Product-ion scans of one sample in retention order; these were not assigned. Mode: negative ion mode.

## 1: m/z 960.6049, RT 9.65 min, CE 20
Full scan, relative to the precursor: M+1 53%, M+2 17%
79.040 , 3
179.968 , 3
200.975 , 7
229.899 , 5
232.973 , 5
343.002 , 4
349.982 , 3
367.782 , 5
444.168 , 3
478.253 , 4
617.290 , 6
623.296 , 3
691.011 , 3
726.824 , 4
796.510 , 5
878.600 , 67
879.608 , 4
881.010 , 3
900.543 , 7
900.584 , 100
901.586 , 9
921.168 , 6

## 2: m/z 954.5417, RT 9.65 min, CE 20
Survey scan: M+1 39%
126.128 , 4
141.018 , 6
158.974 , 11
283.263 , 6
370.225 , 8
437.980 , 4
480.312 , 5
563.526 , 9
617.501 , 6
635.468 , 5
663.924 , 4
686.097 , 6
690.683 , 4
772.190 , 10
777.480 , 5
790.538 , 100
791.538 , 22
810.983 , 8
872.541 , 98
872.860 , 5
873.550 , 11
954.548 , 14

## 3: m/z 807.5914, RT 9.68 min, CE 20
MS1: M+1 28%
61.989 , 100
243.260 , 5
251.761 , 7
282.251 , 7
317.991 , 4
330.150 , 3
339.324 , 4
463.459 , 10
591.965 , 6
594.267 , 4
600.722 , 9
666.284 , 6
673.882 , 3
685.241 , 6
723.166 , 5
733.552 , 4
742.241 , 5
748.332 , 5
787.034 , 6
787.482 , 3
788.136 , 3
807.594 , 22

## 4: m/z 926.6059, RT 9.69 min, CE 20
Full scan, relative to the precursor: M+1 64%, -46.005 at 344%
59.013 , 2
85.007 , 7
140.146 , 2
141.016 , 100
171.101 , 4
379.867 , 3
438.074 , 3
531.301 , 3
620.618 , 4
629.227 , 2
640.935 , 3
688.638 , 3
722.885 , 2
852.571 , 4
900.372 , 2
923.796 , 3
926.597 , 5

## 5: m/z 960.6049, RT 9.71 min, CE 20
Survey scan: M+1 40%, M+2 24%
118.969 , 16
138.835 , 12
320.013 , 7
327.278 , 9
353.318 , 13
387.833 , 7
429.066 , 13
448.678 , 8
456.865 , 8
476.751 , 6
512.707 , 7
584.941 , 6
609.664 , 12
660.391 , 9
675.874 , 12
697.228 , 9
715.458 , 7
750.701 , 7
878.602 , 49
879.606 , 9
900.583 , 100
901.589 , 16

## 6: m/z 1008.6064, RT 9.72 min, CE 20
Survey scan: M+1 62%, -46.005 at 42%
141.016 , 89
194.244 , 27
223.021 , 100
241.119 , 17
248.016 , 16
280.298 , 15
386.179 , 12
466.148 , 13
498.177 , 16
538.817 , 20
567.245 , 15
586.709 , 21
610.849 , 25
629.933 , 14
674.167 , 19
724.821 , 25
762.491 , 12
833.620 , 16
871.013 , 12
908.859 , 33
926.601 , 71
1008.609 , 63

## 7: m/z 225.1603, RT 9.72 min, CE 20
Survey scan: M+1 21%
41.998 , 14
51.993 , 4
59.016 , 11
83.050 , 100
125.072 , 36
126.905 , 43
156.869 , 4
164.035 , 12
190.859 , 15
207.146 , 32
225.157 , 65

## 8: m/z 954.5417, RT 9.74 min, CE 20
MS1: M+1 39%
53.915 , 15
122.967 , 18
141.017 , 28
190.116 , 9
283.267 , 19
447.295 , 12
497.355 , 7
527.806 , 13
544.583 , 11
603.742 , 10
652.708 , 9
704.975 , 8
721.251 , 9
772.131 , 16
790.536 , 100
791.543 , 35
799.668 , 10
818.400 , 15
872.542 , 76
872.705 , 9
873.948 , 8
954.529 , 20

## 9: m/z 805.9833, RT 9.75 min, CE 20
59.956 , 4
69.023 , 13
77.977 , 6
99.025 , 6
113.023 , 7
203.957 , 5
266.897 , 4
380.789 , 6
420.978 , 8
423.205 , 8
560.141 , 4
666.047 , 4
696.769 , 7
720.271 , 7
723.493 , 7
723.922 , 5
731.562 , 4
732.552 , 7
740.273 , 4
745.597 , 11
787.677 , 5
805.984 , 100

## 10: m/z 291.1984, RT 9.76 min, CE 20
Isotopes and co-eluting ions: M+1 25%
57.036 , 3
58.986 , 8
61.989 , 1
64.971 , 4
79.957 , 44
140.981 , 3
210.011 , 2
211.978 , 3
244.117 , 2
250.035 , 4
251.017 , 5
260.832 , 4
265.734 , 1
271.029 , 12
279.870 , 5
291.198 , 100

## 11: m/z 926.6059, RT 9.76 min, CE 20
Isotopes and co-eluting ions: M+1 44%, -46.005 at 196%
109.041 , 13
141.015 , 100
142.018 , 14
143.987 , 7
146.998 , 16
167.007 , 7
210.253 , 4
236.153 , 5
298.968 , 5
319.993 , 6
329.010 , 6
370.411 , 4
462.972 , 7
528.077 , 4
596.352 , 3
622.706 , 4
668.264 , 4
766.531 , 4
771.387 , 5
789.571 , 5
852.558 , 4
926.596 , 13

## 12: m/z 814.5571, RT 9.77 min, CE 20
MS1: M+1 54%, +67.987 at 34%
61.989 , 29
89.022 , 17
115.041 , 26
121.028 , 11
200.893 , 7
242.150 , 9
309.282 , 9
333.867 , 7
338.799 , 14
430.225 , 16
432.282 , 11
451.352 , 12
471.206 , 13
515.205 , 9
519.430 , 6
651.899 , 7
683.010 , 14
716.531 , 9
727.528 , 32
729.036 , 10
754.609 , 34
814.559 , 100

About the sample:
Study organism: Mesocricetus auratus
MS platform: Agilent 6545 QTOF
Sample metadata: chromatography: Reversed phase; Agilent InfinityLab Poroshell 120 EC-C18 (100 x 3mm,2.7um); material: Brain
Dataset: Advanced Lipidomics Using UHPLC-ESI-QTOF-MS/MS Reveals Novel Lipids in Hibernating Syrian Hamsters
